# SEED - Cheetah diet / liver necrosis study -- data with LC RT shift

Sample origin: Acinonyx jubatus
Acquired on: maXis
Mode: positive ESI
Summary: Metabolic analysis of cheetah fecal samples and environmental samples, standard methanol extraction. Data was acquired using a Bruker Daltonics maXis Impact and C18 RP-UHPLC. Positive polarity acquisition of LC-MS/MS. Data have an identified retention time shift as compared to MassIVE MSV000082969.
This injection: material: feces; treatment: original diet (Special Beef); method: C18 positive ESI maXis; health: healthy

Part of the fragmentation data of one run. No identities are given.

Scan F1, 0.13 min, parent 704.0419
644.0084 = 999
602.0198 = 126
645.0212 = 67

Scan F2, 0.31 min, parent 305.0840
305.0854 = 999
146.9963 = 170
100.9915 = 140
128.9874 = 102
165.0053 = 93
153.0398 = 79
173.0108 = 77
131.0455 = 75
156.0354 = 58
174.0439 = 53
115.0064 = 51
84.0808 = 51

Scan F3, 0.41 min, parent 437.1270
437.1274 = 999
287.0722 = 143
121.0650 = 108
110.0708 = 70
305.0803 = 57
153.0413 = 45
228.0139 = 42

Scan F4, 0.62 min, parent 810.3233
265.0918 = 999
132.1009 = 400
133.0498 = 302
229.0725 = 233
247.0822 = 210
86.0972 = 140
115.0398 = 112
97.0324 = 55
264.1034 = 52
199.0580 = 48
132.0662 = 45
121.0625 = 44
187.0607 = 41
397.1335 = 41

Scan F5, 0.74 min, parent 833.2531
833.2535 = 999
631.2139 = 110
133.0501 = 89
265.0937 = 85
431.2188 = 64
204.0886 = 60
485.1435 = 58
473.2322 = 51
615.2536 = 44
231.1251 = 42
632.2246 = 39
658.1893 = 35
593.2675 = 34
344.1818 = 28

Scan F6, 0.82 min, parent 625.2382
622.0286 = 999
623.0312 = 280
540.0063 = 143
477.9882 = 62
558.0163 = 50
475.9944 = 35
393.9713 = 34

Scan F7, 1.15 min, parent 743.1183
622.0289 = 999
105.0707 = 176
122.0970 = 150
623.0322 = 133
540.0075 = 44

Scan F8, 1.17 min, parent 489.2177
223.0720 = 999
195.0767 = 554
344.1819 = 533
476.2248 = 230
132.0656 = 174
294.1469 = 161
231.1334 = 144
322.1405 = 93
345.1862 = 90
133.0490 = 88
224.0793 = 82
329.1826 = 63
213.0870 = 59
122.0620 = 56

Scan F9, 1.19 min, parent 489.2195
223.0714 = 999
344.1816 = 561
195.0761 = 482
231.1358 = 396
476.2248 = 306
132.0664 = 241
224.0742 = 204
294.1455 = 113
322.1407 = 92
166.0498 = 92
173.0955 = 81
127.0410 = 73
295.1442 = 65
179.0818 = 59

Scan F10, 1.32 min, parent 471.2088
223.0719 = 999
195.0775 = 810
224.0753 = 190
132.0663 = 131
322.1467 = 90
294.1429 = 73
196.0832 = 55
231.1087 = 46
98.0611 = 43

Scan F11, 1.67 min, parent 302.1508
243.1122 = 999
148.0753 = 246
244.1144 = 148
180.0814 = 144
197.1065 = 92
130.0657 = 61
226.0867 = 40
208.0759 = 39
176.0706 = 37
86.0990 = 36

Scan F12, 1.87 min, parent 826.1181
622.0300 = 999
188.0709 = 355
205.0979 = 166
623.0350 = 164
189.0733 = 44

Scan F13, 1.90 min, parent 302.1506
243.1122 = 999
148.0757 = 209
180.0814 = 151
244.1148 = 118
197.1069 = 64
130.0650 = 63
188.0701 = 61
226.0854 = 57
176.0714 = 49
199.1218 = 42
146.0589 = 37
157.0779 = 34
208.0762 = 32

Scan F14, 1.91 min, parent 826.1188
622.0289 = 999
188.0708 = 437
623.0305 = 146
205.0966 = 142
189.0732 = 50

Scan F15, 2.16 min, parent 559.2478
344.1816 = 999
476.2231 = 607
231.1357 = 438
345.1862 = 265
477.2261 = 167
115.0383 = 164
133.0485 = 148
157.0481 = 135
85.0293 = 126
97.0283 = 125
358.1685 = 107
173.0956 = 102
127.0377 = 93
197.1271 = 77

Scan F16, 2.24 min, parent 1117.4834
1117.4888 = 999
476.2199 = 185
344.1823 = 110
955.4427 = 100
691.3569 = 96
853.3968 = 88
559.3138 = 84
823.3958 = 79
985.4553 = 60
721.3547 = 51
740.3355 = 47
265.0911 = 45
692.3525 = 40
854.4065 = 40

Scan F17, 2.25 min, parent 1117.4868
1117.4867 = 999
476.2249 = 184
955.4412 = 165
344.1848 = 156
691.3470 = 142
853.4052 = 111
985.4446 = 104
559.3089 = 89
823.3984 = 74
740.3129 = 66
854.4097 = 50
692.3576 = 46
721.3582 = 45
608.2661 = 42

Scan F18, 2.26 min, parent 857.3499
563.2563 = 999
231.1355 = 735
857.3478 = 492
695.2946 = 415
564.2605 = 297
431.2127 = 283
173.0925 = 273
605.2675 = 229
333.1282 = 226
696.2994 = 200
476.2263 = 200
232.1402 = 140
606.2705 = 127
215.1024 = 119

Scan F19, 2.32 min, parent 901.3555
505.2305 = 999
901.3584 = 928
637.2715 = 905
261.1239 = 483
377.1570 = 463
245.1133 = 448
233.1290 = 420
769.3160 = 413
638.2738 = 388
342.1663 = 366
679.2875 = 360
547.2401 = 330
474.2085 = 311
811.3197 = 291

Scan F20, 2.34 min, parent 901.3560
901.3564 = 999
637.2711 = 985
505.2307 = 961
261.1246 = 720
377.1578 = 624
769.3113 = 594
245.1134 = 583
679.2847 = 540
547.2408 = 526
342.1664 = 463
638.2734 = 394
233.1288 = 382
641.2372 = 280
770.3167 = 272

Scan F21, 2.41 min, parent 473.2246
223.0714 = 999
195.0764 = 685
116.0709 = 126
224.0751 = 116
294.1445 = 104
196.0789 = 92
322.1396 = 69
232.1459 = 38
213.0881 = 36

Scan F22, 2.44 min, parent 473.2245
223.0714 = 999
195.0767 = 648
224.0747 = 132
116.0703 = 125
294.1454 = 116
322.1401 = 80
196.0789 = 74
232.1459 = 42
213.0875 = 34

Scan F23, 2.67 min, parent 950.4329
950.4333 = 999
690.3193 = 268
204.0864 = 166
745.3826 = 155
186.0775 = 149
558.2805 = 123
231.1333 = 121
233.1290 = 114
818.3904 = 111
261.1259 = 109
383.1902 = 100
787.3826 = 86
173.0942 = 78
650.3237 = 72

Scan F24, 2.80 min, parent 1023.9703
408.1770 = 999
861.9191 = 313
861.4188 = 267
409.1824 = 222
1023.9695 = 189
942.4344 = 169
862.4205 = 164
942.9405 = 157
204.0857 = 125
295.1282 = 102
201.0875 = 92
495.2063 = 82
751.4353 = 76
838.4866 = 71

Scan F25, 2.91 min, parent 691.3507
286.1770 = 999
317.1467 = 199
287.1810 = 162
155.0803 = 109
204.0869 = 80
274.1198 = 56
70.0658 = 51
173.0908 = 50
138.0544 = 46
185.0929 = 45
488.2707 = 45
203.1084 = 41
186.0757 = 36
126.0551 = 34

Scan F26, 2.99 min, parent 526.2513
294.1091 = 999
266.1151 = 404
365.1830 = 310
314.1706 = 235
116.0705 = 187
295.1106 = 182
237.0874 = 163
173.0912 = 157
217.1182 = 142
393.1789 = 124
267.1158 = 81
120.0443 = 72
366.1916 = 64
310.1033 = 57

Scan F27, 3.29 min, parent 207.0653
120.0806 = 999
103.0534 = 298
121.0841 = 166
118.0672 = 57
131.0496 = 49
93.0716 = 45
166.0835 = 38
139.0356 = 37

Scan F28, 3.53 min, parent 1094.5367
787.4004 = 999
805.4120 = 760
688.3330 = 630
788.4042 = 473
1094.5435 = 468
769.3927 = 433
290.1354 = 317
806.4138 = 266
706.3455 = 259
670.3201 = 256
488.2174 = 254
587.2809 = 217
770.3940 = 207
506.2268 = 198

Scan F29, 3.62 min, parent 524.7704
187.1076 = 999
157.0958 = 158
205.1007 = 150
70.0653 = 134
188.1107 = 114
86.0988 = 107
303.1307 = 101
233.0925 = 89
285.1183 = 80
216.0997 = 78
101.0729 = 69
120.0794 = 65
175.0694 = 60
116.0695 = 56

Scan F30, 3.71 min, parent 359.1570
206.1176 = 999
235.1438 = 363
207.1206 = 194
218.1187 = 176
166.0868 = 122
217.1331 = 122
175.1243 = 94
192.1020 = 84
236.1459 = 66
180.1021 = 64
220.1309 = 56
359.1573 = 51
204.0625 = 50
167.0851 = 35

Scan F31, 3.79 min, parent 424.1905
180.1020 = 999
181.1053 = 189
303.1704 = 122
124.0760 = 103
304.1764 = 33

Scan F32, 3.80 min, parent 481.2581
356.2437 = 999
481.2614 = 880
126.0223 = 732
85.0291 = 382
149.1335 = 369
231.1605 = 271
357.2474 = 268
144.1018 = 249
355.2575 = 228
269.1771 = 223
110.0706 = 185
213.1486 = 177
302.1434 = 177
167.1413 = 173

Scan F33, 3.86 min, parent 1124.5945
700.3261 = 999
1124.5935 = 902
215.1386 = 636
683.3032 = 590
425.2754 = 517
701.3281 = 365
910.4583 = 329
684.3000 = 248
911.4603 = 209
666.2784 = 150
524.3433 = 143
584.2327 = 143
682.3135 = 128
426.2796 = 104

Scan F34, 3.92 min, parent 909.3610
331.2270 = 999
349.2365 = 619
371.2212 = 377
332.2328 = 199
263.1395 = 152
350.2447 = 130
366.2635 = 97
389.2316 = 97
271.2097 = 75
313.2183 = 62
173.0927 = 55
518.1859 = 54
159.0935 = 49
367.2514 = 47

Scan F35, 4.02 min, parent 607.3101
359.1616 = 999
343.1647 = 901
358.1548 = 320
482.2297 = 228
202.0827 = 221
605.2972 = 192
464.2159 = 177
360.1624 = 161
180.1030 = 143
344.1699 = 143
483.2329 = 135
120.0809 = 125
177.0544 = 120
465.2203 = 108

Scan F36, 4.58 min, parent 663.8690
284.1404 = 999
312.1564 = 900
330.1672 = 618
243.1350 = 557
256.1461 = 498
443.2525 = 488
183.1136 = 472
383.2088 = 403
344.1820 = 354
197.1282 = 321
159.0929 = 298
231.0974 = 298
201.1233 = 280
371.1914 = 232

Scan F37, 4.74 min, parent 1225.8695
373.2739 = 999
355.2638 = 876
374.2768 = 245
356.2665 = 211
391.2839 = 201
817.5832 = 86
392.2888 = 55
818.5859 = 44
799.5735 = 43
375.2808 = 37
337.2526 = 32

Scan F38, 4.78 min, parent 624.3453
622.0284 = 999
540.0057 = 117
477.9894 = 45
558.0151 = 39

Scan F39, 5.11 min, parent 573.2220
448.1394 = 999
449.1426 = 279
283.0610 = 251
166.0867 = 217
450.1432 = 77
164.9212 = 68
284.0663 = 49
167.0913 = 34
142.9387 = 32

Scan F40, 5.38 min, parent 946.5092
357.2791 = 999
441.3732 = 275
423.3624 = 274
358.2829 = 237
424.3660 = 103
442.3765 = 97
339.2679 = 89
375.2898 = 63
141.0184 = 56
203.1793 = 53
599.3949 = 51
217.1949 = 45
359.2870 = 41
405.3517 = 35

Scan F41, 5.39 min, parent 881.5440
355.2635 = 999
373.2735 = 627
357.2790 = 558
356.2671 = 226
374.2757 = 183
358.2821 = 112
375.2846 = 62
339.2727 = 51
337.2545 = 31

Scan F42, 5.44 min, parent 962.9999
507.1297 = 999
423.3619 = 303
508.1388 = 285
129.0553 = 279
441.3713 = 242
491.2462 = 204
500.2533 = 198
397.2740 = 191
147.0658 = 178
331.1042 = 150
442.3756 = 143
357.2758 = 134
424.3655 = 129
203.1787 = 119

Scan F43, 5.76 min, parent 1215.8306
823.5384 = 999
824.5422 = 495
825.5436 = 153
826.5453 = 31

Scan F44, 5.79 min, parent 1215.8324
823.5384 = 999
821.5256 = 794
824.5431 = 483
822.5297 = 449
825.5485 = 169
819.5032 = 118
820.5101 = 91
435.2491 = 69
826.5364 = 32

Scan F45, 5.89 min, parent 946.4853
946.4858 = 999
361.0779 = 302
343.0680 = 102

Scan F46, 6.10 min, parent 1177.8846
357.2795 = 999
358.2827 = 259
375.2898 = 201
785.5925 = 174
786.5958 = 99
376.2931 = 55
339.2690 = 53
359.2857 = 34
767.5817 = 31

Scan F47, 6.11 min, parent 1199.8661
415.2825 = 999
416.2859 = 264
807.5740 = 176
433.2932 = 119
808.5776 = 98
417.2888 = 42
434.2964 = 32

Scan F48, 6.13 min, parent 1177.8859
357.2795 = 999
358.2828 = 551
375.2899 = 363
785.5928 = 271
786.5961 = 158
339.2688 = 140
376.2932 = 95
359.2859 = 73
767.5820 = 57
787.5998 = 43
393.3003 = 42
340.2723 = 35
768.5862 = 33

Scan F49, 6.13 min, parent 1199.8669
415.2827 = 999
416.2862 = 260
807.5745 = 164
433.2936 = 122
808.5774 = 90
417.2891 = 41
434.2965 = 31

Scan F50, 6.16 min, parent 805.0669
415.2824 = 999
413.2669 = 233
357.2794 = 230
416.2859 = 200
433.2928 = 124
358.2824 = 66
414.2703 = 59
608.4191 = 36

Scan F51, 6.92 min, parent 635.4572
355.2155 = 999
337.2057 = 804
356.2204 = 264
338.2105 = 222
319.1953 = 112
635.4522 = 111
261.1020 = 85
243.0928 = 73
341.2100 = 61
373.2288 = 60
339.1875 = 45
225.0807 = 43
357.2242 = 35
343.2296 = 32

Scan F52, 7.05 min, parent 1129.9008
359.2950 = 999
360.2982 = 268
341.2846 = 150
323.2741 = 48
342.2869 = 35
195.1387 = 35
361.3014 = 34
249.1856 = 33

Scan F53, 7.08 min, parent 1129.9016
359.2952 = 999
360.2993 = 282
341.2849 = 154
342.2885 = 55
323.2755 = 52
249.1834 = 47
223.1695 = 40
177.1640 = 37
149.1322 = 35
191.1801 = 34
361.2984 = 32
245.2261 = 30

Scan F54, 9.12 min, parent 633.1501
633.1521 = 999
357.0706 = 123
279.1170 = 77
225.0421 = 75
356.0670 = 68
184.8886 = 61
221.1244 = 52
630.4179 = 52
355.0677 = 50
211.0950 = 49

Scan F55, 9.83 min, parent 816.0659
816.0627 = 999
814.5454 = 76
123.0425 = 75
184.0747 = 59
814.5018 = 58

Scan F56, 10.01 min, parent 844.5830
844.5835 = 999
206.8945 = 59
181.0832 = 58

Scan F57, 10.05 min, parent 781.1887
781.1891 = 999
355.0680 = 77
299.0595 = 50
223.0660 = 46
357.0676 = 41
281.0550 = 41
356.0706 = 41
301.0626 = 36
373.0994 = 34
300.0654 = 33
431.0919 = 29
371.1043 = 28
224.0715 = 26
360.0302 = 25

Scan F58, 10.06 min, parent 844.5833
844.5810 = 999
783.2062 = 59
342.7766 = 43
186.1258 = 40
784.1890 = 36
169.0484 = 33
251.1307 = 32

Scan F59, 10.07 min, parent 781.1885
781.1851 = 999
356.0701 = 77
355.0701 = 75
357.0717 = 71
223.0663 = 50
301.0602 = 46
359.0341 = 45
299.0640 = 39
281.0481 = 39
373.0993 = 35
184.8904 = 30
284.8156 = 30
371.1039 = 30
181.0848 = 30

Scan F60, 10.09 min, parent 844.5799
844.5836 = 999
137.0603 = 86
843.0551 = 55
367.1758 = 46
284.8199 = 45
331.2198 = 44
